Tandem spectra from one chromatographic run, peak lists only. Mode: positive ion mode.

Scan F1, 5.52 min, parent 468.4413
84.0789,1
85.0634,5
89.0581,3
95.0842,1
97.0628,1
102.0902,13
109.0622,2
109.1012,2
113.0581,2
123.0377,3
123.1152,6
128.1057,2
131.0833,1
133.0852,3
137.0582,1
177.1127,2
181.0805,1
193.0818,2
193.1187,1
195.0971,2
209.0773,2
223.0963,3
237.1080,2
267.1208,2
283.1756,3
311.2942,64
312.2992,15
328.3206,15
329.3223,5
339.1326,1
368.3521,100
369.3566,33
370.3592,3
394.3701,2
412.3798,4
468.4414,53

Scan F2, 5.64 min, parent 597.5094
95.0860,12
107.0857,14
121.0604,16
123.0406,48
123.0770,20
137.0538,12
141.1255,14
164.0774,14
165.1276,12
179.0658,20
179.1047,19
181.0830,25
193.0841,16
197.0781,20
200.1637,100
201.1650,21
207.0980,12
209.0737,15
221.1459,12
223.0934,13
235.1309,13
237.1102,44
251.1273,23
263.1240,13
267.1184,14
281.1401,14
295.1146,14
295.1511,23
299.2543,15
311.1475,16
313.1601,15
323.1477,17
325.1659,12
341.1560,14
353.1950,12
382.3669,16

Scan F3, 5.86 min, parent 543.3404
115.0756,3
123.0392,9
132.0463,3
149.0742,13
151.0726,4
165.0531,3
179.0638,4
179.1028,3
181.0829,9
183.0674,3
195.0967,4
197.0794,4
209.0764,6
235.1294,5
237.1105,7
251.1220,4
255.1175,3
279.1576,6
283.1579,3
292.2596,3
293.1811,3
295.1140,4
321.1828,16
322.1822,20
334.2704,4
337.2002,3
395.2569,3
396.2585,9
407.2387,29
408.2460,8
411.3004,4
476.2994,3
487.2787,13
523.3537,7
541.3306,5
543.3426,100

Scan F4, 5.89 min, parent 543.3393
109.0980,3
121.0616,5
123.0397,7
123.0789,7
125.0183,2
137.0568,6
140.0791,3
151.0734,3
165.0904,4
167.1071,3
181.0827,10
193.0806,3
195.0979,5
197.0812,6
207.1009,4
209.0769,7
223.0907,3
232.1320,7
237.1108,6
251.1272,3
253.1411,3
265.1046,3
267.1171,5
283.1136,4
285.1396,3
295.1176,3
295.1494,6
313.1549,3
353.1938,5
369.1962,3
407.2405,100
408.2459,19
409.2432,3
528.4841,3
541.2927,6
543.3409,30

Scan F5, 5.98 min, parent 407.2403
80.0247,6
95.0851,8
109.0986,6
111.0777,9
119.0821,7
123.0775,10
133.0973,6
143.0908,7
149.0217,6
161.0931,7
165.0894,6
167.0699,6
169.0893,11
173.0943,9
179.0725,8
179.1009,6
181.0799,9
181.0979,10
183.1085,9
193.0817,12
207.1021,9
223.0914,6
237.1031,6
237.1650,6
265.0988,6
277.1426,14
291.2284,8
293.1400,8
347.2544,6
349.1612,6
351.1842,12
391.2991,7
405.2241,12
405.2723,7
405.2994,11
407.2397,100

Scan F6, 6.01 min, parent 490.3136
97.0639,2
99.0433,1
123.0398,3
123.0788,1
137.0589,2
137.0948,1
139.0728,2
147.0803,1
155.0690,1
181.0806,1
193.0805,1
197.0808,1
206.0866,1
209.0784,2
221.1219,1
223.0964,1
237.1462,1
241.0888,1
255.1157,1
265.1129,1
277.1758,1
289.1014,1
291.1515,1
305.1732,1
307.1541,1
323.1429,1
431.3488,2
432.2306,2
433.2340,1
433.3309,1
434.2516,8
435.2575,2
487.3625,7
488.2979,23
488.3609,4
490.3138,100

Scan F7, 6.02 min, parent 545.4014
123.0404,16
123.0775,4
123.1168,4
137.0551,5
139.0716,3
165.0494,4
169.0845,3
181.0827,8
193.0830,5
195.0974,7
197.0782,11
207.0985,4
209.0779,17
211.0943,4
221.1086,4
223.0937,6
233.0827,3
237.0990,5
239.0879,3
251.1051,6
253.1033,4
253.1397,3
255.1212,7
265.1092,4
265.1423,3
267.1186,11
271.1185,3
281.1351,5
283.1177,6
295.1509,5
339.1757,3
353.1717,5
385.1832,3
543.3978,3
543.4792,3
545.4025,100

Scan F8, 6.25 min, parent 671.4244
123.0400,6
137.0565,3
138.0632,1
151.0724,3
179.0655,1
179.1039,1
181.0820,2
193.0809,1
195.0973,3
197.0774,3
209.0779,4
223.0939,2
237.1078,2
253.1043,2
255.1192,2
266.1469,1
267.1193,3
295.1517,1
323.1466,1
339.1390,1
341.1568,2
351.1773,1
353.1550,2
357.1534,2
360.2141,44
361.2171,9
362.2188,2
397.1838,1
407.2398,46
408.2454,10
409.2459,2
615.3614,4
616.3661,1
669.3088,1
669.4017,3
671.4244,100

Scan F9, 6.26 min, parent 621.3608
123.0407,2
123.0796,1
137.0567,1
181.0839,1
193.0838,1
195.0975,1
197.0767,1
209.0773,1
223.0929,1
235.1308,1
237.1086,1
255.1198,1
267.1181,1
329.1574,1
341.1569,1
455.9812,1
475.9933,1
477.9904,1
519.2924,3
520.2968,1
521.3105,6
522.3130,1
540.0051,1
547.2878,1
558.0176,1
565.2976,2
566.3009,1
618.3608,1
619.3688,1
619.4438,1
621.3613,100

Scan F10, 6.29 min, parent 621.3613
123.0388,2
123.0790,1
137.0569,1
137.0935,1
179.1030,1
181.0826,1
195.0995,1
197.0808,1
209.0777,3
211.0965,2
221.1140,1
237.1078,1
263.1600,1
269.1352,1
295.1514,1
307.1181,1
319.1839,1
323.1451,1
333.1607,1
349.2011,1
367.1691,1
393.9686,1
455.9866,1
477.9867,2
519.2928,5
520.2949,1
521.3080,9
522.3137,2
540.0073,7
558.0196,2
565.3034,2
618.3572,2
618.4716,1
619.3572,2
619.4526,3
621.3617,100

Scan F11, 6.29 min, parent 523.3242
95.0833,1
109.0974,1
111.0433,1
123.0395,2
123.0792,1
137.0566,2
139.0719,1
163.0707,1
165.0877,1
177.0909,1
179.1024,1
181.0809,1
195.0955,1
197.0772,1
209.0767,3
221.1112,1
235.1308,1
237.1080,1
249.1108,1
251.1252,2
253.1017,1
277.1406,1
279.1597,1
293.1330,1
337.1652,1
349.1623,1
393.1846,1
397.1823,1
465.2468,5
466.2435,1
467.2604,6
468.2585,1
520.4119,1
520.4836,1
521.3079,39
523.3235,100

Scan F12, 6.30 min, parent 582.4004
136.0748,8
141.0544,4
161.0950,4
169.0482,22
179.0322,7
190.1205,5
202.1214,21
203.1062,10
204.1034,4
204.1373,26
205.1396,4
220.1332,8
230.1170,86
231.1189,13
232.1324,100
233.1359,14
248.1272,22
249.1263,3
258.1116,15
259.1150,3
260.1280,14
266.1392,5
276.1226,79
277.1252,14
278.1375,9
286.1064,3
294.1335,31
295.1357,6
302.1019,14
304.1173,40
305.1196,5
322.1283,55
323.1335,9
332.1866,5
350.1967,4
378.1906,9

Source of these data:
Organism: Exophiala bonariae
Mass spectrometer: impact HD
Preparation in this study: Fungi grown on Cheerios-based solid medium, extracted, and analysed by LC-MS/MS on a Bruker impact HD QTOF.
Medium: Cheerios-based medium
Material: fungal culture extract
Project: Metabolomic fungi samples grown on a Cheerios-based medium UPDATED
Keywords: Metabolomic, fungi, Microbes, Cheerios
